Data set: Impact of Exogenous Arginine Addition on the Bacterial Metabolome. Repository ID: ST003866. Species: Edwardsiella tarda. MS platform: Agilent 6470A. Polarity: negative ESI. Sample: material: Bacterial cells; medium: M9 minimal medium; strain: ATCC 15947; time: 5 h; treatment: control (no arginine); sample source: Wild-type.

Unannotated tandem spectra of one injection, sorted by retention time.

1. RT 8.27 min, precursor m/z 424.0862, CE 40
(78.958 3) (227.201 100)

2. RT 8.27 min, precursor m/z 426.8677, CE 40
(78.958 7) (218.853 3) (227.201 77) (228.205 70) (229.207 100) (230.210 6)

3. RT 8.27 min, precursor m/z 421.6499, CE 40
(78.958 21) (110.983 4) (115.071 3) (118.095 3) (152.995 21) (153.006 3) (167.010 5) (184.849 3) (225.185 27) (227.201 12) (253.187 4) (253.217 100) (254.220 11) (354.175 4)

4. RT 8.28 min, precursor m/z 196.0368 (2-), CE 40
(78.958 100) (104.973 3) (122.000 18) (131.278 4) (140.010 12) (152.994 12) (166.027 4) (176.996 5) (196.037 66) (222.803 3) (224.849 5) (224.871 3)

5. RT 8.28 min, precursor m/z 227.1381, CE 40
(56.799 100)

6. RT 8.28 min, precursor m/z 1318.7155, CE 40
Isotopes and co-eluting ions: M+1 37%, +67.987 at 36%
(227.201 100) (424.247 44) (871.484 21)

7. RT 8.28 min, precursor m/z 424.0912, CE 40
(227.201 100)

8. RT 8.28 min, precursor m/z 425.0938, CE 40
(78.958 3) (227.202 100) (228.205 39)

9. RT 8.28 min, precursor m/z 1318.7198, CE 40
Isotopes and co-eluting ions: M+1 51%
(227.201 100) (228.205 3) (424.247 49) (871.484 23)

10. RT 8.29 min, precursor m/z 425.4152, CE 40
(78.958 5) (227.201 43) (228.205 100) (229.207 4)

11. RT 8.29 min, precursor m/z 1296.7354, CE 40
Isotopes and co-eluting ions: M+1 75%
(227.201 100) (228.204 3) (424.246 30) (871.484 40) (872.483 3)

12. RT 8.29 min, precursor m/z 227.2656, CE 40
(221.835 85) (224.857 78) (224.879 65) (227.269 100)

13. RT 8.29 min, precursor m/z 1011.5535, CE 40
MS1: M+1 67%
(78.958 19) (116.927 6) (140.011 4) (152.995 12) (196.038 13) (224.854 3) (224.875 3) (227.175 4) (227.201 100) (228.205 6) (268.056 3) (424.245 19) (586.300 85) (586.406 4) (587.306 3)

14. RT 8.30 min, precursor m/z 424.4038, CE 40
(78.958 3) (227.201 100) (228.204 6)

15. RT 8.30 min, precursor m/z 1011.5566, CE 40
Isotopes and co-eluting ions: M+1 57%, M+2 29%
(78.958 16) (116.927 9) (140.011 5) (152.995 15) (196.037 8) (218.816 4) (218.836 7) (218.857 5) (227.201 100) (228.205 5) (424.247 20) (586.299 81) (587.306 7)

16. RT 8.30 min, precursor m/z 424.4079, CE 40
(78.958 3) (227.202 100) (228.204 6)

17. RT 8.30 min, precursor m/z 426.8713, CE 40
(78.958 6) (218.848 3) (227.201 78) (228.205 72) (229.207 100) (230.210 7)

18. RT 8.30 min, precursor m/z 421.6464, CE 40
(78.958 22) (110.984 5) (152.995 24) (167.011 4) (218.845 11) (218.878 6) (221.825 5) (221.847 7) (221.868 3) (225.186 32) (227.201 8) (253.217 100) (254.220 9)

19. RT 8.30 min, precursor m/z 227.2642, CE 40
(218.806 65) (218.826 100) (218.847 87) (221.826 65)

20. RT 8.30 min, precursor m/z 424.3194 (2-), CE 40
(78.958 3) (227.201 100) (228.204 14)

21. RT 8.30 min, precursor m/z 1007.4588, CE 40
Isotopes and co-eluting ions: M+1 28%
(78.958 7) (227.201 100) (228.206 3) (424.247 39) (492.233 17) (871.482 6)

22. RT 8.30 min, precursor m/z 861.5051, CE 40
(78.958 19) (180.941 7) (196.038 8) (221.903 26) (227.201 100) (228.204 7) (239.202 55) (424.247 56) (436.247 57) (437.231 10) (540.484 7)

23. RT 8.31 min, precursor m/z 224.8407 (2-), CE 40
(58.672 24) (79.984 23) (86.177 22) (89.906 21) (103.212 20) (172.366 21) (204.989 100) (214.191 24) (303.426 26) (303.460 53) (322.585 29) (417.036 27)

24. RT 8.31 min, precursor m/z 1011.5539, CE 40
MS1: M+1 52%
(78.958 24) (116.927 19) (140.011 5) (152.994 17) (196.037 14) (218.214 27) (227.162 3) (227.201 100) (228.205 4) (424.246 20) (586.299 94) (587.307 6)

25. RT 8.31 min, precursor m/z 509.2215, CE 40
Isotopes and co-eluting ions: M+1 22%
(61.987 43) (78.958 26) (196.037 7) (227.201 100) (228.205 5) (304.913 4) (408.157 3) (424.247 21) (426.731 3) (450.509 3) (509.224 30)

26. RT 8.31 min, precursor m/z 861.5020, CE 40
(78.958 20) (224.858 16) (227.201 100) (239.201 62) (269.209 9) (424.247 59) (425.250 8) (425.481 11) (428.792 8) (436.249 62) (437.232 9)

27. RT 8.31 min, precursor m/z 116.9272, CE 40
(99.925 18) (100.925 4) (116.928 100)

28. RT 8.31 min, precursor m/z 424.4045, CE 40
(78.958 4) (227.201 100) (228.205 7)

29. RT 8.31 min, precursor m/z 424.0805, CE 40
(78.958 3) (227.201 100)

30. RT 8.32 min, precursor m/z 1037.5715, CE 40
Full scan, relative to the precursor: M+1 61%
(78.958 31) (81.952 6) (96.076 6) (112.984 11) (152.995 26) (195.207 8) (196.037 11) (227.202 9) (228.205 7) (230.939 6) (253.217 100) (267.234 17) (450.264 9) (572.304 13) (612.315 80) (625.765 8) (648.066 8) (727.320 8)
